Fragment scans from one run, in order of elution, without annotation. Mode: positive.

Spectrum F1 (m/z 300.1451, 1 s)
mz,intensity
71.0871,7
179.1292,8
183.1140,3
199.9135,12
202.0795,5
227.2389,29
232.2515,17
240.1913,44
254.1392,5
265.2885,14
268.3251,22
271.3158,16
281.7767,52
283.0819,100

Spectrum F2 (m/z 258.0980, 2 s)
mz,intensity
203.1552,1
229.1588,1
258.0970,100

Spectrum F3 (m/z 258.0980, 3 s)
mz,intensity
185.9889,10
211.8640,10
222.9578,4
240.1584,100
241.1162,27

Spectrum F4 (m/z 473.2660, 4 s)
mz,intensity
111.0942,24
183.0895,42
202.1362,43
253.1509,29
255.1430,4
269.2155,14
321.2701,19
323.0821,24
324.3732,11
341.9975,36
357.2119,42
373.2324,14
379.2932,6
385.1994,21
387.2853,26
391.0211,100
399.1349,25
411.3257,10
412.3409,31
413.1394,45
415.1112,11
431.4176,26
436.9626,13
455.3652,52

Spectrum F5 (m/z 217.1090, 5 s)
mz,intensity
111.0586,12
129.0266,15
130.0382,7
155.1002,90
173.0537,100
176.1069,10

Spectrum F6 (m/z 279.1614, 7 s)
mz,intensity
104.8532,29
130.8312,35
140.1665,31
149.0247,36
160.9265,30
203.1089,35
212.9944,37
218.0848,32
220.9716,100
261.3166,34
265.2734,37

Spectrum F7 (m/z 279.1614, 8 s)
mz,intensity
74.9668,2
105.0955,4
145.1105,5
149.0165,22
189.1195,6
193.1102,5
194.1740,3
203.0690,2
205.0377,100
221.0748,12
243.2177,5
261.2217,50

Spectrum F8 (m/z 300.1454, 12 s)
mz,intensity
72.0218,19
106.0952,22
138.1371,10
151.1073,17
152.0710,18
156.1360,9
169.1614,34
204.2044,25
208.1322,7
209.2648,16
228.8425,3
231.8399,6
239.1398,12
240.1047,20
244.0912,13
259.0314,23
282.2839,81
283.2825,100

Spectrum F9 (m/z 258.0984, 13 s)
mz,intensity
133.9880,2
152.1570,1
170.9421,1
174.2007,1
196.9255,1
258.0968,100

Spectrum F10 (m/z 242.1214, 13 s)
mz,intensity
100.1068,8
142.1660,3
147.0759,11
157.0908,6
206.1837,5
207.1713,11
224.2190,100
225.2602,26

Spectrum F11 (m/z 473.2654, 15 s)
mz,intensity
120.9727,12
161.1805,17
175.1796,27
207.0356,6
223.0132,13
251.2686,9
311.7357,26
315.2845,16
328.3769,4
335.2064,42
341.1700,10
353.1585,40
361.2021,3
370.2228,46
375.1559,17
388.1224,40
391.2201,24
393.4721,13
412.9060,37
415.0155,24
429.0716,8
453.7006,12
455.0507,100
456.2637,28
462.2851,87

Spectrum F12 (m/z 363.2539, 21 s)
mz,intensity
99.1140,100
113.1435,9
148.9965,46
177.0877,4
195.2090,5
237.0904,6
245.9594,3
247.0820,94
263.3302,4
265.1752,19
274.8380,5
278.8528,12
281.1017,9
300.1477,4
305.0475,11
307.2217,3
318.9177,5
322.0777,3
327.7733,4
341.1220,4
345.3370,9
346.1014,6
347.7084,4

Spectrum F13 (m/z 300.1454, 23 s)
mz,intensity
95.0655,8
116.1419,2
141.0984,13
163.2124,10
232.1789,17
241.1259,30
241.9012,18
281.2833,18
283.2245,100

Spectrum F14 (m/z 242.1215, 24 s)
mz,intensity
116.1010,10
179.1797,4
184.9690,6
205.2299,4
206.0896,8
207.2035,16
224.2852,57
225.2533,100

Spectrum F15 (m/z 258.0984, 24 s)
mz,intensity
143.0217,1
186.0576,1
191.8761,1
229.7391,1
254.3011,1
258.0971,100

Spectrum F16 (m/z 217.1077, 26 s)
mz,intensity
83.0760,4
111.0521,21
129.1676,10
131.1382,2
155.0298,100
159.1923,6
173.0822,91
176.0641,5
199.1204,57

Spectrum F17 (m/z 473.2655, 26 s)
mz,intensity
181.1110,23
187.9059,9
194.1031,3
195.0724,16
235.1425,22
244.9365,19
285.8070,15
297.1301,14
331.0367,15
345.0307,9
348.9861,12
354.9463,21
369.0952,12
386.3465,27
387.9264,66
391.1649,100
399.1661,29
401.1761,13
413.1076,10
415.1779,38
428.9325,29
455.3327,25
456.2992,89

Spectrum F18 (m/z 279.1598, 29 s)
mz,intensity
81.0316,6
113.0406,6
121.1249,2
128.9038,5
141.0150,7
147.1680,4
149.0610,45
167.1630,20
169.1967,7
204.1089,3
205.0989,100
207.2196,2
219.0891,18
221.1739,51
223.1182,5
225.1677,3
234.9720,8
237.1558,5
243.2866,2
250.1706,3
261.3209,69

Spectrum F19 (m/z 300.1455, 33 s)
mz,intensity
85.0815,39
124.1434,57
128.9923,9
165.0364,9
197.1933,30
198.1806,9
215.2309,24
224.1959,18
231.2641,75
237.2800,35
241.9510,28
243.1777,28
282.1543,100

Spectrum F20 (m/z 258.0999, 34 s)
mz,intensity
114.8787,1
116.9443,1
150.0232,1
182.1691,1
224.8909,1
241.8867,1
258.0968,100

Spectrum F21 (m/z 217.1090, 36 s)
mz,intensity
87.0089,3
111.1142,12
133.1760,7
135.1374,12
155.1114,58
156.9934,6
158.0332,22
159.8400,4
161.1276,7
173.1199,100
199.1104,49

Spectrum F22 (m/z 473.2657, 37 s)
mz,intensity
123.0425,48
128.9567,11
206.1429,3
282.1745,26
297.1464,26
313.1020,38
332.9910,21
341.0207,34
357.0010,48
387.9570,21
388.7859,16
391.1770,65
398.2070,11
414.7646,24
415.4971,15
429.1821,14
432.1331,27
437.2817,47
441.2807,16
446.9306,4
455.3062,100
456.2932,59

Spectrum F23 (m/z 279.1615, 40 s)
mz,intensity
107.1006,7
120.9214,2
122.1520,6
127.1145,6
141.0899,6
149.0463,35
165.1653,8
166.9532,6
183.1906,8
196.9799,9
199.1690,11
203.1601,4
205.0875,100
205.8115,6
221.1749,36
251.2609,4
261.2365,52

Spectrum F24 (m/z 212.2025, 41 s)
mz,intensity
96.0848,15
101.0933,22
121.1359,11
123.1211,6
136.1004,92
138.1750,20
141.1213,30
152.1903,27
153.1879,17
154.9054,33
194.1938,100
195.2042,40

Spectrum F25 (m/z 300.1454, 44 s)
mz,intensity
140.0734,5
232.0496,7
241.0285,2
254.0102,8
255.2522,6
257.2949,5
268.3246,27
282.3059,27
283.1959,100

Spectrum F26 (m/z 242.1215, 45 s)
mz,intensity
102.0983,12
125.1563,7
153.9776,7
169.0149,12
183.1136,8
206.1832,4
207.2468,34
224.2316,100
225.1451,55

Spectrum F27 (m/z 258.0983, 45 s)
mz,intensity
99.9599,1
100.0420,1
125.8517,1
136.9880,1
165.8717,1
174.8741,1
176.9362,1
218.9157,1
242.9035,1
258.0970,100

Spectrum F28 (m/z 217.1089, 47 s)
mz,intensity
111.1241,12
128.1311,11
130.0363,4
155.1429,76
173.1716,99
176.1291,5
197.8590,3
199.2253,100

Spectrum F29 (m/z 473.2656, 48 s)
mz,intensity
175.1856,26
193.1227,9
203.0172,21
257.1588,19
259.0979,50
267.1899,25
283.2179,7
295.2798,13
313.2858,32
329.7663,5
333.0229,24
357.1808,71
375.0934,12
386.7891,17
387.7657,57
388.7752,20
391.1033,84
400.9964,9
413.1932,45
413.9163,22
415.3222,100
415.9721,29
429.7629,6
438.3712,33
455.4385,23
456.6938,36

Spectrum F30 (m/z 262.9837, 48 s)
mz,intensity
105.0360,100
109.1095,15
126.9985,23
156.9407,7
161.0911,16
171.2181,11
204.1765,61
221.2195,4
221.8683,8
244.2633,14
245.2948,42

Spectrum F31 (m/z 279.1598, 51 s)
mz,intensity
134.0201,32
172.8436,33
198.9147,31
220.9705,100
244.1243,32
268.1166,37
270.0880,40

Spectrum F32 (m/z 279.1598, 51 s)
mz,intensity
95.0641,9
109.0603,7
149.0433,65
167.0745,18
187.1451,5
194.1718,15
197.1268,10
204.2319,16
205.0981,91
209.1242,7
219.2493,13
221.0879,12
230.7745,3
244.2640,6
261.3014,100

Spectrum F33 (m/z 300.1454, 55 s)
mz,intensity
81.0420,6
85.1039,7
99.1144,8
117.1036,10
127.0030,5
131.1074,6
135.0612,9
139.1464,24
155.1269,3
169.0932,8
206.2610,7
259.0291,15
268.2871,27
281.3380,10
282.3211,67
283.2496,100

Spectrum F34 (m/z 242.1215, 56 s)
mz,intensity
72.0471,6
80.9949,11
88.0409,6
97.1322,12
139.1803,10
142.1198,18
180.1605,30
197.9404,11
199.0035,11
200.9982,3
224.2029,94
225.2042,100

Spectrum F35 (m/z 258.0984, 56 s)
mz,intensity
90.9418,1
90.9472,1
101.8848,1
122.1174,2
197.7699,1
227.1521,1
258.0970,100

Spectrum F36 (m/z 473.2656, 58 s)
mz,intensity
233.1736,15
239.1487,8
269.1941,9
327.0591,20
330.1008,23
333.0872,14
347.3315,9
358.2437,13
374.9810,5
378.2462,31
385.0802,20
387.9495,6
389.0577,21
391.0611,34
405.4140,9
406.2279,9
413.1347,91
415.0551,38
417.0867,100
428.9664,14
432.1069,22
437.5228,7
455.4150,43
456.3940,27
457.2070,28

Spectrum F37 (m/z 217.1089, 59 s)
mz,intensity
88.9916,4
111.1483,15
128.9844,3
133.1492,9
147.1469,4
155.1806,53
157.0160,6
158.0836,13
159.1407,7
161.0779,7
173.1120,93
199.2085,100

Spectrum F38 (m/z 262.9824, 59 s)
mz,intensity
81.0965,21
89.0894,21
105.1194,100
109.0569,20
129.0316,40
151.0323,34
155.1862,3
204.9786,14
217.1813,17
244.1703,8

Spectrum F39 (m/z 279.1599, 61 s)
mz,intensity
94.1225,38
160.2097,42
196.9274,52
210.2455,45
220.9716,100
279.1608,62

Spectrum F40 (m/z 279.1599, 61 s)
mz,intensity
121.1345,8
149.1343,37
165.1051,2
191.2004,6
195.2336,14
197.2258,14
205.1095,100
209.1619,3
219.1480,2
220.0735,4
221.0544,13
261.1537,28

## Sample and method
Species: Homo sapiens
Instrument: LTQ Orbitrap Velos
Sample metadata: strain: HEK293T; time: 48 h; material: cells; treatment: viral protein ORF3a plasmid
Dataset: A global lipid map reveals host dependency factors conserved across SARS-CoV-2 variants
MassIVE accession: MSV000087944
